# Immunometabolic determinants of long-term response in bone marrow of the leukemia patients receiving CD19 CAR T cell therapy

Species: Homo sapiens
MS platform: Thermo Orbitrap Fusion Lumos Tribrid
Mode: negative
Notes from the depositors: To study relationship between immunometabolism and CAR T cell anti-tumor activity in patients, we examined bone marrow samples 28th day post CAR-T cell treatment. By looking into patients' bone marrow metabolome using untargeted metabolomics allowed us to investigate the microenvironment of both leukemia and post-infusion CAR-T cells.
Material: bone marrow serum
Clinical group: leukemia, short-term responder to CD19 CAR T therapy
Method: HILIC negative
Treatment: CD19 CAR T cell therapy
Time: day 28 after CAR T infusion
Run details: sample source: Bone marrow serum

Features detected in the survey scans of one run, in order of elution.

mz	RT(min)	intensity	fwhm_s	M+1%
253.0830	0.74	3.7e5	3	-
116.0099	0.74	9.2e4	50	-
231.0333	0.75	2.6e5	4	-
311.1779	0.75	6.6e4	47	-
264.8908	0.76	1.0e6	3	7
308.8405	0.76	6.5e5	3	-
280.9525	0.76	5.5e5	3	-
217.0176	0.76	4.4e5	5	-
208.9762	0.76	3.6e5	3	-
269.2122	0.76	3.0e5	55	-
471.1413	0.76	2.4e5	3	-
237.1088	0.76	1.6e5	55	-
224.9355	0.76	1.5e5	2	-
243.1602	0.76	1.5e5	54	-
186.1136	0.76	1.3e5	51	-
185.1183	0.76	1.2e5	54	-
481.2997	0.76	1.2e5	2	-
98.9490	0.76	9.2e4	46	-
222.9917	0.76	7.4e4	4	-
489.2780	0.77	8.6e5	3	27
163.0765	0.77	5.4e5	52	-
259.0281	0.77	3.4e5	5	-
239.0674	0.77	3.4e5	3	-
283.1105	0.77	1.5e5	3	28
160.9114	0.77	1.2e5	50	-
284.0833	0.77	1.1e5	51	-
227.1653	0.77	9.3e4	51	-
222.9741	0.77	9.1e4	5	-
214.1448	0.77	9.0e4	53	-
411.0942	0.77	6.9e4	24	-
474.9645	0.77	6.6e4	49	-
245.0128	0.78	2.0e5	8	-
211.0248	0.78	1.6e5	3	-
158.9451	0.78	1.3e5	49	-
90.0277	0.78	1.1e5	51	-
255.1967	0.78	9.9e4	54	-
341.1793	0.78	9.0e4	7	-
98.9558	0.78	8.5e4	3	-
174.9340	0.78	8.1e4	52	-
105.0162	0.78	7.0e4	49	-
327.1640	0.78	7.0e4	11	-
149.0608	0.78	6.5e4	3	-
253.1446	0.78	6.2e4	47	-
249.1860	0.78	6.1e4	47	-
193.1598	0.78	6.1e4	52	-
263.0044	0.78	6.0e4	4	-
89.0213	0.78	5.9e4	50	-
208.9725	0.79	8.2e5	3	-
410.1641	0.79	5.8e5	3	17
228.1605	0.79	2.4e5	52	-
437.0551	0.79	1.7e5	2	-
135.0451	0.79	1.7e5	6	-
95.9523	0.79	1.1e5	5	-
234.9749	0.79	9.6e4	8	-
158.9468	0.79	6.7e4	39	-
368.9766	0.79	3.7e5	2	-
246.9918	0.79	2.6e5	3	-
278.9159	0.79	2.3e5	2	-
412.9667	0.79	2.1e5	2	-
239.0384	0.79	2.0e5	2	-
406.1333	0.79	1.8e5	4	-
171.0775	0.79	1.7e5	52	-
421.0605	0.79	1.6e5	2	-
288.0128	0.79	1.5e5	51	-
112.9902	0.79	1.4e5	54	-
114.9492	0.79	1.3e5	48	-
160.9433	0.79	9.7e4	47	-
160.9353	0.79	9.1e4	50	-
116.9334	0.79	8.1e4	16	-
308.0328	0.79	6.9e4	4	-
154.0371	0.79	6.4e4	50	-
215.0382	0.80	5.8e5	3	-
271.0647	0.80	4.1e5	2	-
206.9524	0.80	2.6e5	2	-
243.9743	0.80	1.7e5	2	-
256.9763	0.80	1.0e5	4	-
125.0244	0.80	9.6e4	4	-
123.0451	0.80	7.7e4	5	-
88.0404	0.80	5.9e4	52	-
133.0658	0.81	1.1e6	2	-
243.0333	0.81	1.0e6	4	10
109.0295	0.81	3.9e5	3	-
396.1480	0.81	3.2e5	3	-
261.0075	0.81	2.8e5	5	-
325.0389	0.81	2.4e5	2	-
298.0003	0.81	2.3e5	2	-
287.0232	0.81	1.1e5	4	-
378.1019	0.82	6.5e5	3	21
298.1297	0.82	5.3e5	2	-
358.0580	0.82	4.9e5	2	-
367.2283	0.82	4.5e5	3	21
355.0836	0.82	3.8e5	2	-
373.0058	0.82	3.1e5	2	-
239.0020	0.82	1.4e5	2	-
192.1155	0.82	1.3e5	3	-
248.9896	0.82	1.0e5	7	-
349.0026	0.82	1.0e5	3	-
158.9432	0.82	9.8e4	31	-
277.0026	0.82	7.6e4	3	-
177.0921	0.82	6.3e4	13	-
